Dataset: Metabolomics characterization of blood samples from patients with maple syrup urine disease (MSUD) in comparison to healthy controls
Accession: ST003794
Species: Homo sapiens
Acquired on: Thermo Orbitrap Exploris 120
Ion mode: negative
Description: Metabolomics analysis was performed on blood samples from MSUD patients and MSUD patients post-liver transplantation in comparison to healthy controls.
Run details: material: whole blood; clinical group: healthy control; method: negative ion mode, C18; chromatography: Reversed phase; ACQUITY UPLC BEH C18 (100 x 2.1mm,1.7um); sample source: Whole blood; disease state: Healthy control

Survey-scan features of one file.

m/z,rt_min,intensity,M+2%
121.030,1.33,5.5e4,-
371.920,1.33,6.2e4,-
159.939,1.34,2.6e5,-
160.038,1.34,1.9e5,-
166.994,1.34,1.5e5,-
161.046,1.34,1.1e5,-
89.024,1.35,3.9e5,-
120.032,1.35,3.8e5,-
127.001,1.35,1.8e5,-
410.938,1.37,7.3e4,-
89.024,1.37,3.9e5,-
159.939,1.38,2.9e5,-
164.072,1.38,2.8e5,-
411.936,1.38,1.5e5,-
78.919,1.38,6.8e5,-
235.982,1.38,5.8e4,-
176.950,1.40,1.3e5,-
222.961,1.40,6.5e4,-
166.994,1.40,1.4e5,-
80.917,1.41,7.3e5,-
120.032,1.41,3.7e5,-
127.001,1.41,2.0e5,-
160.038,1.41,2.0e5,-
114.934,1.41,1.5e5,-
117.929,1.42,3.1e5,-
159.939,1.42,4.2e5,-
161.936,1.42,1.7e5,-
147.959,1.42,1.5e5,-
160.038,1.43,1.9e5,-
202.987,1.43,1.1e5,-
141.017,1.44,6.8e5,-
160.038,1.44,2.0e5,-
127.001,1.44,1.9e5,-
369.925,1.46,1.5e5,-
370.923,1.46,1.8e5,-
220.960,1.46,3.8e5,-
120.032,1.46,3.7e5,-
142.925,1.47,1.6e5,-
89.024,1.48,4.1e5,-
176.970,1.49,1.6e5,-
178.966,1.50,6.3e4,-
158.939,1.51,7.7e5,-
162.940,1.51,1.1e5,-
78.919,1.52,7.1e5,-
238.969,1.52,2.9e5,-
237.975,1.52,1.2e5,-
127.001,1.52,2.5e5,-
93.021,1.52,2.2e5,-
130.965,1.52,8.8e4,-
142.925,1.53,3.3e5,-
202.987,1.53,1.6e5,-
222.956,1.53,1.5e5,-
356.907,1.53,1.1e5,-
397.920,1.53,7.5e4,-
236.977,1.53,4.5e5,-
174.955,1.53,3.4e5,-
398.917,1.53,6.1e4,-
141.017,1.54,7.5e5,-
176.950,1.54,1.3e5,-
355.909,1.54,9.5e4,-
120.032,1.54,3.6e5,-
142.925,1.55,4.0e5,-
207.942,1.55,6.9e4,-
127.001,1.55,2.5e5,-
413.931,1.55,6.3e4,-
217.003,1.55,5.4e5,-
78.919,1.56,6.9e5,-
162.931,1.56,1.9e5,-
137.036,1.56,8.5e4,-
138.056,1.57,1.8e5,-
373.209,1.57,1.4e5,-
147.045,1.57,6.0e4,-
715.801,1.57,2.0e5,-
420.145,1.57,7.3e4,-
281.971,1.57,6.2e4,-
672.285,1.57,5.7e4,-
165.075,1.58,2.1e5,-
191.984,1.58,1.0e5,-
147.045,1.59,1.3e5,-
190.054,1.59,3.4e5,-
203.050,1.60,6.7e4,-
187.098,1.60,2.8e5,-
392.150,1.60,9.6e4,-
390.134,1.60,8.1e4,-
160.932,1.60,7.5e4,-
238.913,1.60,3.1e5,-
160.939,1.60,1.9e5,-
418.129,1.60,1.7e5,-
131.071,1.60,1.0e5,-
143.071,1.60,9.3e4,-
188.093,1.60,6.5e4,-
147.045,1.61,5.0e5,-
341.031,1.61,3.1e5,-
340.034,1.61,1.9e5,-
199.098,1.61,1.5e5,-
327.016,1.61,1.1e5,-
237.916,1.61,8.9e4,-
446.089,1.61,8.5e4,-
246.075,1.61,8.1e4,-
445.092,1.61,7.3e4,-
498.184,1.61,7.0e4,-
254.067,1.61,6.2e4,-
443.125,1.61,6.2e4,-
131.944,1.61,1.9e5,-
617.738,1.61,1.3e5,-
185.082,1.61,9.8e4,-
426.190,1.61,7.5e4,-
186.114,1.61,6.8e4,-
342.029,1.61,6.3e4,-
208.062,1.62,4.5e5,-
459.050,1.62,4.3e5,-
201.113,1.62,2.0e5,-
204.981,1.62,1.8e5,-
497.176,1.62,7.9e4,-
532.197,1.62,7.5e4,-
218.997,1.62,6.5e4,-
78.919,1.63,6.9e5,-
489.179,1.63,1.5e5,-
340.117,1.63,1.4e5,-
488.171,1.63,1.4e5,-
199.007,1.63,1.3e5,-
423.152,1.63,7.0e4,-
941.100,1.63,6.6e4,-
215.093,1.63,6.0e4,-
271.119,1.63,6.0e4,-
159.103,1.63,2.0e5,-
478.187,1.63,1.6e5,-
182.046,1.63,9.0e4,-
277.976,1.63,8.8e4,-
160.044,1.63,8.5e4,-
217.108,1.63,5.7e4,-
411.139,1.64,1.2e5,-
603.313,1.64,9.4e4,-
474.155,1.64,7.3e4,76
406.165,1.64,1.7e5,-
397.142,1.64,1.4e5,-
587.702,1.64,1.4e5,-
164.035,1.64,1.1e5,-
689.355,1.64,8.7e4,-
940.431,1.64,6.2e4,-
375.166,1.64,5.8e4,-
696.363,1.64,5.4e4,-
172.098,1.64,5.4e4,-
157.087,1.64,3.2e5,-
380.042,1.64,1.3e5,-
285.086,1.64,7.6e4,-
484.733,1.64,7.5e4,-
491.077,1.64,5.9e4,-
274.112,1.64,5.8e4,-
263.104,1.65,4.1e5,-
391.151,1.65,2.7e5,-
363.029,1.65,1.8e5,-
210.077,1.65,1.3e5,-
165.056,1.65,1.2e5,-
379.045,1.65,9.4e4,-
228.981,1.65,8.5e4,-
227.140,1.65,8.1e4,-
344.183,1.65,7.9e4,-
826.242,1.65,5.5e4,-
229.156,1.65,2.4e5,-
476.171,1.65,1.5e5,-
184.098,1.65,1.4e5,-
502.186,1.65,9.5e4,-
714.292,1.65,8.0e4,-
588.203,1.65,6.8e4,-
448.175,1.65,5.8e4,-
586.694,1.65,5.7e4,-
179.057,1.66,2.5e5,-
383.144,1.66,2.1e5,-
217.065,1.66,2.1e5,-
202.108,1.66,1.0e5,-
382.137,1.66,7.7e4,-
520.197,1.66,7.3e4,-
534.213,1.66,6.8e4,-
477.160,1.66,6.7e4,-
584.323,1.66,5.6e4,-
160.939,1.66,1.7e5,-
204.067,1.66,1.1e5,-
745.897,1.66,7.7e4,-
503.195,1.66,5.6e4,-
215.129,1.67,3.9e5,-
261.134,1.67,1.1e5,-
389.135,1.67,1.0e5,-
430.165,1.67,8.9e4,-
404.150,1.67,6.9e4,-
410.132,1.67,6.2e4,-
469.162,1.67,5.8e4,-
418.147,1.67,5.5e4,-
413.241,1.67,9.3e4,-
137.024,1.67,8.3e4,-
465.160,1.67,7.1e4,-
481.181,1.67,6.7e4,-
610.190,1.67,6.4e4,-
468.154,1.67,5.7e4,-
439.152,1.67,5.5e4,-
203.946,1.68,8.3e5,-
238.072,1.68,4.8e5,-
142.066,1.68,6.9e4,-
93.035,1.68,5.6e4,-
186.056,1.68,5.0e5,-
